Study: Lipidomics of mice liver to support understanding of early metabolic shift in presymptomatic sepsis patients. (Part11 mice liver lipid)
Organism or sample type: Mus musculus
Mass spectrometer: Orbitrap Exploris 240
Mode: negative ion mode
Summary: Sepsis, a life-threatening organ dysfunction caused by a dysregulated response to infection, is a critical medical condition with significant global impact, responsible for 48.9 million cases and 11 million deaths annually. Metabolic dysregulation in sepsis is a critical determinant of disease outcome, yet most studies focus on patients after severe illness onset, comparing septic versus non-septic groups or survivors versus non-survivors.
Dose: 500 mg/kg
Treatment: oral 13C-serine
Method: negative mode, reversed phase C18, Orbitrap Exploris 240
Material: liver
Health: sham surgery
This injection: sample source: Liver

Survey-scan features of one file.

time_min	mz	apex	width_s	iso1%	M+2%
8.25	597.099	1.4e5	6	-	-
8.25	1085.129	1.3e5	9	102	81
8.25	445.085	1.3e5	9	-	-
8.25	880.537	1.2e5	7	-	-
8.26	875.158	5.4e5	15	52	22
8.26	958.534	3.3e5	9	-	-
8.26	249.978	3.1e5	3	-	-
8.26	239.949	3.0e5	3	-	-
8.26	902.113	2.4e5	7	-	-
8.26	225.897	2.1e5	3	-	-
8.26	820.187	1.9e5	9	78	68
8.26	818.547	1.9e5	10	-	-
8.26	757.191	1.1e5	8	-	-
8.26	239.903	1.0e5	9	-	-
8.26	944.462	9.2e4	9	-	-
8.26	829.194	9.1e4	8	83	-
8.26	815.503	9.0e4	7	-	-
8.27	793.169	3.7e5	8	-	-
8.27	795.166	3.2e5	8	52	40
8.27	596.101	1.7e5	9	-	-
8.27	671.138	1.6e5	7	-	-
8.27	758.192	9.2e4	7	-	-
8.28	892.085	2.9e5	7	70	83
8.28	884.053	8.8e4	8	-	-
8.29	814.500	1.5e5	7	-	-
8.29	1007.151	9.6e4	13	-	-
8.31	794.170	2.4e5	8	-	-
8.32	937.181	1.6e5	9	92	89
8.34	899.565	3.4e5	9	49	18
8.34	568.495	2.6e5	7	37	-
8.34	558.466	1.2e5	9	-	-
8.34	843.167	1.1e5	8	80	64
8.38	929.132	1.0e5	10	82	96
8.39	933.126	1.4e5	9	52	-
8.39	896.150	9.3e4	7	54	-
8.41	817.157	1.7e5	9	-	-
8.42	750.307	1.6e5	9	43	-
8.42	812.544	1.5e5	9	47	24
8.42	844.511	1.0e5	9	54	-
8.43	749.442	1.6e5	7	49	-
